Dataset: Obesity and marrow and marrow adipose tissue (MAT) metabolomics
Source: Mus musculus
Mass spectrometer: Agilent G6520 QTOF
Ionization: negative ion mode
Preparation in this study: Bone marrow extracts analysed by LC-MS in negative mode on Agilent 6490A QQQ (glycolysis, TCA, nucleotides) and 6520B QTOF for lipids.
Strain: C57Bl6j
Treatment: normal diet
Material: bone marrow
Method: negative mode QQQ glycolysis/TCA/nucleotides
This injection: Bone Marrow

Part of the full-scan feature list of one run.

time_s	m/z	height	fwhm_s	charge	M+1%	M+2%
519	836.673	3.2e3	100	1	36	-
519	662.752	2.8e3	110	-	-	-
519	922.667	2.4e3	77	-	-	-
519	942.639	2.2e3	64	-	-	-
519	330.900	1.9e3	142	-	-	-
519	1038.599	1.4e3	30	-	-	-
519	1050.600	1.4e3	19	-	-	-
519	1030.609	1.3e3	49	-	-	-
519	470.860	1.3e3	16	-	-	-
519	1042.605	1.2e3	26	-	-	-
519	562.807	1.2e3	45	-	-	-
519	1054.572	1.1e3	11	-	-	-
519	638.790	1.0e3	8	-	-	-
520	816.713	3.4e3	94	-	-	-
520	616.741	1.6e3	22	-	-	-
520	990.620	1.6e3	76	-	-	-
520	812.679	1.6e3	23	1	70	-
520	1047.608	1.6e3	79	-	-	-
520	1052.592	1.5e3	33	-	-	-
520	970.660	1.4e3	29	-	-	-
520	1194.561	1.3e3	17	-	-	-
520	1126.566	1.1e3	28	-	-	-
521	710.753	4.1e3	97	-	-	-
521	604.789	3.2e3	108	-	-	-
521	482.873	2.7e3	94	-	-	-
521	440.864	2.7e3	83	-	-	-
521	622.756	2.6e3	102	-	-	-
521	1028.633	2.5e3	72	-	-	-
521	1106.569	2.3e3	83	1	44	54
521	818.704	1.7e3	43	-	-	-
521	370.893	1.6e3	133	-	-	-
521	806.688	1.3e3	19	-	-	-
521	900.620	1.2e3	8	-	-	-
521	954.608	1.2e3	57	-	-	-
521	1135.568	1.2e3	10	-	-	-
521	532.821	1.0e3	12	-	-	-
522	930.688	3.1e3	69	-	-	-
522	1152.576	3.1e3	67	1	32	-
522	826.684	2.1e3	46	-	-	-
522	588.836	1.9e3	73	-	-	-
522	729.715	1.6e3	34	-	-	-
522	628.830	1.5e3	68	-	-	-
522	782.695	1.4e3	70	-	-	-
522	1022.627	1.3e3	73	-	-	-
522	383.116	1.3e3	46	-	-	-
522	701.721	1.3e3	9	-	-	-
522	842.655	1.2e3	24	-	-	-
522	817.673	1.2e3	23	-	-	-
522	964.675	1.2e3	14	-	-	-
522	1049.595	1.2e3	45	-	-	-
522	937.643	1.1e3	26	1	84	-
522	1029.604	1.0e3	19	-	-	-
523	612.800	4.7e3	77	-	-	-
523	400.870	4.5e3	77	-	-	-
523	458.910	4.2e3	92	-	-	-
523	334.898	4.1e3	98	-	-	-
523	506.835	3.5e3	87	-	-	-
523	546.829	3.3e3	72	-	-	-
523	1000.603	2.8e3	102	-	-	-
523	556.785	2.7e3	108	-	-	-
523	720.716	2.5e3	119	-	-	-
523	288.890	2.3e3	114	-	-	-
523	778.708	2.0e3	66	-	-	-
523	500.822	1.6e3	74	-	-	-
523	614.745	1.5e3	14	-	-	-
523	966.634	1.4e3	47	-	-	-
523	970.647	1.4e3	14	-	-	-
523	908.662	1.4e3	37	-	-	-
523	759.689	1.3e3	50	1	71	-
523	268.924	1.3e3	20	-	-	-
523	772.715	1.2e3	35	-	-	-
523	753.723	1.2e3	24	-	-	-
523	965.637	1.2e3	37	-	-	-
523	878.664	1.1e3	22	-	-	-
524	392.858	4.3e3	142	-	-	-
524	416.902	3.3e3	95	-	-	-
524	776.726	2.9e3	73	-	-	-
524	498.901	2.5e3	87	-	-	-
524	858.720	1.8e3	49	-	-	-
524	428.853	1.6e3	131	-	-	-
524	604.862	1.5e3	45	-	-	-
524	946.636	1.5e3	6	-	-	-
524	808.677	1.4e3	39	-	-	-
524	988.658	1.4e3	14	-	-	-
524	738.676	1.2e3	24	-	-	-
524	992.609	1.2e3	26	-	-	-
524	296.925	1.1e3	8	-	-	-
524	913.651	1.1e3	5	-	-	-
524	1101.576	1.1e3	29	-	-	-
524	749.711	1.0e3	18	-	-	-
525	882.691	2.8e3	58	-	-	-
525	758.744	2.7e3	52	-	-	-
525	354.863	2.2e3	51	-	-	-
525	652.796	2.2e3	78	-	-	-
525	940.649	1.9e3	72	1	61	-
525	522.867	1.7e3	55	-	-	-
525	1192.559	1.6e3	83	-	-	-
525	830.675	1.5e3	91	-	-	-
525	807.679	1.4e3	98	-	-	-
525	866.649	1.4e3	27	-	-	-
